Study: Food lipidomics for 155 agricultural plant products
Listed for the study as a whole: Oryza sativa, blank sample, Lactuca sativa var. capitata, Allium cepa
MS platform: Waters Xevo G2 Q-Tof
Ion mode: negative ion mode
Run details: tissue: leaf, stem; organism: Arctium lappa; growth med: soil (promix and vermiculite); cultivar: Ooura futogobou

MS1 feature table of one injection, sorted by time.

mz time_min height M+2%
106.0410 0.76 2.1e2 -
252.9924 0.76 1.6e2 -
137.0079 0.78 1.7e2 -
695.4707 0.79 1.9e2 -
255.8224 0.79 2.7e2 -
320.7239 0.79 2.0e2 -
341.0535 0.80 2.3e2 -
515.1285 0.80 2.2e2 -
232.7626 0.80 1.6e2 -
109.0442 0.80 4.3e2 -
160.8402 0.80 3.2e2 -
144.8820 0.80 2.2e2 -
141.8724 0.80 1.9e2 -
311.2325 0.80 1.8e2 -
160.8435 0.80 3.8e2 -
197.8089 0.80 3.3e2 -
298.9996 0.81 2.4e2 -
134.8675 0.81 4.9e2 -
182.9221 0.82 3.3e2 -
180.9226 0.82 3.4e2 -
221.8414 0.82 3.0e2 -
182.9265 0.82 2.5e2 -
191.0605 0.83 2.7e2 -
210.9506 0.84 6.4e2 -
162.8373 0.84 5.1e2 -
134.8647 0.84 3.9e2 -
256.9550 0.84 2.5e2 -
141.8677 0.84 1.9e2 -
142.8840 0.84 2.3e2 -
341.0495 0.84 2.1e2 -
180.9274 0.85 1.8e2 -
160.8373 0.85 3.7e2 -
174.9590 0.86 1.6e2 -
320.7103 0.86 2.6e2 -
324.7145 0.86 1.7e2 -
109.0429 0.87 5.4e2 -
353.0922 0.87 3.4e2 -
206.9714 0.87 3.3e2 -
221.8439 0.87 6.0e2 -
671.4764 0.87 1.7e2 -
106.0444 0.87 1.5e2 -
136.8614 0.88 1.9e2 -
195.8119 0.89 3.5e2 -
354.0940 0.89 2.3e2 -
191.0513 0.89 2.0e2 -
234.1582 0.89 1.7e2 -
137.0046 0.90 1.6e2 -
123.0564 0.90 1.6e2 -
180.9230 0.90 4.2e2 -
695.4712 0.90 1.4e2 -
132.8690 0.90 3.8e2 -
195.8160 0.90 2.2e2 -
137.0140 0.90 2.1e2 -
178.9751 0.91 3.2e2 -
320.7163 0.91 2.4e2 -
141.8734 0.91 2.1e2 -
182.9185 0.91 2.1e2 -
210.9530 0.92 6.3e2 -
142.8842 0.92 2.4e2 -
137.0111 0.92 3.4e2 -
141.8661 0.92 2.6e2 -
265.1531 0.92 2.6e2 -
341.0504 0.92 2.3e2 -
174.9584 0.92 1.7e2 -
125.0351 0.92 1.6e2 -
197.8105 0.93 3.6e2 -
187.8616 0.93 3.8e2 -
195.8088 0.93 2.7e2 -
162.8398 0.94 3.0e2 -
206.9739 0.94 3.1e2 -
178.9745 0.94 1.7e2 -
109.0405 0.95 5.4e2 -
144.8779 0.95 1.8e2 -
168.8891 0.95 1.5e2 -
184.9532 0.96 3.1e2 -
255.8242 0.97 1.9e2 -
136.8579 0.97 2.1e2 -
223.8406 0.97 1.8e2 -
195.8157 0.97 2.1e2 -
137.0077 0.97 1.8e2 -
257.8212 0.98 1.7e2 -
134.0399 0.98 1.6e2 -
299.0028 0.98 1.5e2 -
210.9501 0.99 5.5e2 -
221.8410 0.99 3.6e2 -
320.7201 0.99 4.3e2 -
261.8892 0.99 1.5e2 -
160.8391 1.00 3.1e2 -
141.8701 1.00 2.0e2 -
695.4795 1.00 2.2e2 -
341.0478 1.00 1.8e2 -
180.9241 1.01 3.2e2 -
123.0574 1.01 2.7e2 -
191.0553 1.01 2.0e2 -
206.9805 1.01 1.9e2 -
322.7158 1.01 1.6e2 -
189.8583 1.01 3.0e2 -
164.8365 1.02 1.6e2 -
143.8651 1.03 2.1e2 -
178.9772 1.03 2.3e2 -
182.9221 1.03 2.2e2 -
210.9518 1.04 5.2e2 -
134.8676 1.04 4.8e2 -
324.7178 1.04 2.2e2 -
162.8395 1.05 4.0e2 -
199.8075 1.05 2.2e2 -
178.9818 1.05 1.8e2 -
136.8657 1.06 1.6e2 -
256.9578 1.06 2.8e2 -
160.8444 1.07 3.6e2 -
195.8164 1.08 1.8e2 -
180.8408 1.08 5.0e2 -
134.8631 1.08 2.9e2 -
206.9722 1.09 3.9e2 -
341.0484 1.09 3.4e2 -
137.0121 1.09 3.3e2 -
109.0462 1.09 2.4e2 -
299.0025 1.09 2.2e2 -
132.8716 1.10 2.5e2 -
146.9647 1.10 2.7e2 -
257.8161 1.11 2.5e2 -
199.8077 1.11 1.6e2 -
144.8834 1.11 1.9e2 -
195.8116 1.12 2.7e2 -
206.9763 1.12 1.5e2 -
168.8880 1.14 2.1e2 -
178.9735 1.14 1.8e2 -
111.0168 1.14 1.6e2 -
109.0431 1.14 5.2e2 -
353.0899 1.15 2.8e2 -
341.0533 1.15 1.6e2 -
182.9265 1.16 4.4e2 -
197.8097 1.16 3.3e2 -
134.8700 1.16 2.9e2 -
143.8664 1.16 2.6e2 -
219.8471 1.16 6.0e2 -
137.0109 1.16 3.0e2 -
142.8789 1.16 2.1e2 -
203.9361 1.17 6.0e2 -
187.8648 1.17 1.8e2 -
132.8668 1.18 3.1e2 -
293.2148 1.18 2.6e2 -
162.8390 1.19 4.6e2 -
210.9494 1.19 4.0e2 -
256.9569 1.19 2.0e2 -
134.8654 1.19 2.4e2 -
106.0401 1.19 1.9e2 -
197.8082 1.19 2.8e2 -
322.7168 1.19 2.8e2 -
671.4702 1.19 1.8e2 -
195.8085 1.20 2.5e2 -
187.8584 1.21 2.5e2 -
324.7164 1.21 2.4e2 -
180.9270 1.21 4.2e2 -
189.8579 1.21 3.4e2 -
261.8971 1.21 2.1e2 -
675.3636 1.22 4.1e2 -
132.8702 1.22 3.0e2 -
220.8516 1.22 2.2e2 -
134.8711 1.22 1.7e2 -
182.9562 1.22 1.6e2 -
320.7190 1.22 3.4e2 -
180.9250 1.22 2.2e2 -
723.3615 1.23 2.8e2 -
693.4473 1.23 2.4e2 -
711.3274 1.23 3.1e2 -
136.8623 1.23 1.7e2 -
182.9238 1.24 3.6e2 -
322.7200 1.24 3.7e2 -
162.8395 1.25 5.7e2 -
738.3499 1.25 1.6e2 -
773.3329 1.25 1.5e2 -
195.8097 1.25 3.4e2 -
255.8249 1.25 2.6e2 -
312.1696 1.25 1.6e2 -
722.3705 1.26 5.2e2 -
253.0002 1.26 2.7e2 -
141.8693 1.26 2.5e2 -
311.1723 1.26 5.0e2 -
221.8429 1.27 6.1e2 -
134.8680 1.27 3.9e2 -
257.8197 1.27 2.2e2 -
178.9792 1.27 2.0e2 -
322.7153 1.29 5.2e2 -
180.8397 1.29 5.1e2 -
722.3612 1.29 3.4e2 -
197.8094 1.29 3.2e2 -
320.7182 1.29 2.9e2 -
174.9591 1.30 2.1e2 -
695.4543 1.30 1.9e2 -
299.0080 1.30 2.2e2 -
341.0546 1.30 1.9e2 -
164.8350 1.31 1.5e2 -
106.0412 1.31 2.1e2 -
722.3779 1.32 3.1e2 -
206.9723 1.32 2.0e2 -
324.7119 1.32 1.6e2 -
187.8643 1.32 2.9e2 -
474.2644 1.32 2.2e2 -
206.9783 1.32 1.7e2 -
299.0040 1.33 2.2e2 -
136.8649 1.33 2.1e2 -
253.0056 1.33 1.5e2 -
137.0089 1.34 2.4e2 -
189.8582 1.34 2.7e2 -
671.4538 1.34 1.6e2 -
320.7221 1.34 2.2e2 -
143.8665 1.35 1.7e2 -
199.8064 1.36 3.6e2 -
106.0400 1.36 2.1e2 -
195.8110 1.37 4.2e2 -
137.0147 1.37 1.8e2 -
197.8068 1.38 3.7e2 -
164.8368 1.39 2.6e2 -
221.8387 1.40 4.5e2 -
320.7162 1.40 2.8e2 -
221.8469 1.40 2.4e2 -
141.8709 1.41 1.6e2 -
695.4655 1.41 2.3e2 -
206.9719 1.41 2.2e2 -
134.8674 1.42 4.1e2 -
132.8692 1.42 3.0e2 -
189.8598 1.42 2.5e2 -
210.9507 1.43 4.3e2 -
252.9986 1.43 2.5e2 -
144.8811 1.43 2.0e2 -
320.7176 1.45 5.0e2 -
257.8206 1.45 1.7e2 -
180.8434 1.45 5.4e2 -
164.8425 1.45 1.5e2 -
221.8427 1.46 4.7e2 -
353.0903 1.46 1.8e2 -
160.8419 1.46 4.3e2 -
322.7140 1.46 3.8e2 -
293.1793 1.46 3.4e2 -
191.0543 1.46 3.1e2 -
671.4789 1.46 1.8e2 -
693.4512 1.46 3.2e2 -
141.8689 1.46 2.8e2 -
162.8410 1.47 4.3e2 -
577.3017 1.48 2.5e2 -
137.0117 1.48 2.5e2 -
676.1475 1.48 2.3e2 -
168.8899 1.48 1.5e2 -
189.8665 1.48 1.8e2 -
550.2933 1.49 5.4e2 -
187.8595 1.49 3.1e2 -
640.1717 1.49 2.7e2 -
693.4475 1.49 2.6e2 -
675.1503 1.50 1.9e2 -
144.8819 1.50 1.8e2 -
322.7211 1.51 6.5e2 -
602.1968 1.51 2.8e2 -
199.8048 1.51 2.7e2 -
141.8700 1.51 2.3e2 -
611.2819 1.51 2.0e2 -
325.1850 1.51 6.4e2 -
162.8379 1.51 4.5e2 -
277.2174 1.51 3.6e2 -
178.9816 1.52 3.2e2 -
206.9712 1.53 2.0e2 -
189.8629 1.53 1.8e2 -
191.0620 1.53 1.5e2 -
697.4755 1.54 1.5e2 -
666.0545 1.54 2.6e2 -
638.1737 1.54 3.9e2 -
324.7141 1.54 2.3e2 -
134.8667 1.55 2.0e2 -
252.9976 1.56 1.7e2 -
257.8198 1.56 2.7e2 -
885.4869 1.57 1.5e2 -
295.0500 1.57 1.7e2 -
485.2820 1.57 3.9e2 -
577.3052 1.57 3.1e2 -
640.1698 1.57 1.7e2 -
182.8385 1.57 1.7e2 -
561.3186 1.58 3.2e2 -
160.8409 1.58 2.4e2 -
695.4673 1.58 3.0e2 -
134.8696 1.58 2.1e2 -
197.8105 1.59 3.6e2 -
638.1787 1.59 2.7e2 -
484.2823 1.59 1.5e2 -
514.3103 1.59 6.3e2 -
221.8423 1.60 3.5e2 -
141.8692 1.60 2.6e2 -
134.0362 1.60 1.8e2 -
324.7186 1.61 1.5e2 -
576.2978 1.61 5.4e2 -
210.9520 1.62 4.0e2 -
666.0550 1.62 3.8e2 -
255.8183 1.62 1.7e2 -
696.4735 1.62 1.6e2 -
299.0078 1.64 1.9e2 -
476.2815 1.64 4.9e2 -
210.9471 1.64 6.1e2 -
206.9742 1.64 3.4e2 -
132.8701 1.64 2.7e2 -
142.8826 1.64 2.0e2 -
883.4753 1.64 1.8e2 -
176.8472 1.65 6.4e2 -
693.4358 1.65 2.2e2 -
253.0029 1.65 1.7e2 -
219.8505 1.66 5.6e2 -
322.7152 1.67 3.3e2 -
257.8228 1.67 1.8e2 -
671.4738 1.67 4.2e2 -
322.7203 1.67 3.0e2 -
672.4677 1.67 1.5e2 -
180.9217 1.68 3.6e2 -
100.9315 1.68 1.7e2 -
666.0437 1.68 3.7e2 -
144.8806 1.68 2.6e2 -
210.9524 1.68 2.2e2 -
884.4894 1.69 1.5e2 -
564.3313 1.69 4.2e2 -
353.0905 1.69 2.0e2 -
189.8588 1.71 4.9e2 -
180.9260 1.71 1.5e2 -
255.8216 1.71 3.9e2 -
160.8441 1.72 4.6e2 -
132.8702 1.72 2.0e2 -
320.7120 1.73 2.3e2 -
134.0381 1.73 2.3e2 -
263.8889 1.73 1.6e2 -
221.8443 1.73 4.7e2 -
195.8160 1.73 2.5e2 -
695.4659 1.74 2.6e2 -
353.0939 1.74 2.4e2 -
696.4748 1.74 2.1e2 -
121.0406 1.74 1.5e2 -
195.8097 1.75 5.5e2 -
219.8451 1.75 5.5e2 -
100.9345 1.75 1.6e2 -
197.8093 1.76 6.2e2 -
167.8811 1.77 4.4e2 -
137.0082 1.77 1.8e2 -
187.8603 1.77 3.6e2 -
561.3276 1.78 4.3e2 -
298.9968 1.78 1.5e2 -
598.3137 1.80 3.3e2 -
786.4270 1.80 2.2e2 -
551.3057 1.80 2.1e2 -
142.8803 1.81 3.6e2 -
210.9525 1.81 2.7e2 -
515.3233 1.82 1.7e2 -
770.4443 1.84 2.5e2 -
759.4036 1.84 5.2e2 -
723.4313 1.84 3.2e2 -
134.8659 1.85 2.1e2 -
160.8445 1.85 5.4e2 -
261.8938 1.85 1.8e2 -
353.0831 1.86 2.0e2 -
255.8199 1.86 1.9e2 -
143.8655 1.86 1.5e2 -
787.4340 1.86 3.9e2 -
693.4561 1.86 3.5e2 -
162.8373 1.86 3.0e2 -
189.8561 1.86 1.8e2 -
174.9551 1.86 1.6e2 -
197.8038 1.86 6.3e2 -
194.0813 1.86 1.6e2 -
614.2320 1.87 2.2e2 -
146.9633 1.87 2.0e2 -
767.4208 1.87 5.7e2 -
769.4455 1.87 3.8e2 -
199.8059 1.87 2.0e2 -
672.4712 1.88 2.0e2 -
322.7155 1.88 2.3e2 -
785.4199 1.88 2.1e2 -
561.3281 1.88 4.8e2 -
141.8694 1.88 3.5e2 -
257.8182 1.88 2.6e2 -
137.0091 1.88 2.3e2 -
134.8685 1.88 1.6e2 -
168.8886 1.89 2.0e2 -
760.4239 1.90 2.7e2 -
255.8252 1.90 2.6e2 -
819.3683 1.90 1.6e2 -
967.5766 1.90 5.0e2 -
263.8929 1.90 2.5e2 -
562.3335 1.90 1.6e2 -
187.8619 1.91 2.9e2 -
134.8642 1.91 2.9e2 -
146.9681 1.91 2.8e2 -
777.4040 1.91 1.6e2 -
197.8093 1.91 5.8e2 -
322.7213 1.91 2.7e2 -
109.0416 1.92 6.3e2 -
540.3324 1.92 4.9e2 -
901.4788 1.92 1.7e2 -
452.2790 1.93 5.2e2 -
784.4127 1.93 3.9e2 -
693.4454 1.93 3.0e2 -
341.0555 1.93 2.1e2 -
669.4538 1.93 1.8e2 -
341.0472 1.93 2.7e2 -
160.8411 1.94 4.2e2 -
721.4163 1.94 4.1e2 -
873.4689 1.94 2.0e2 -
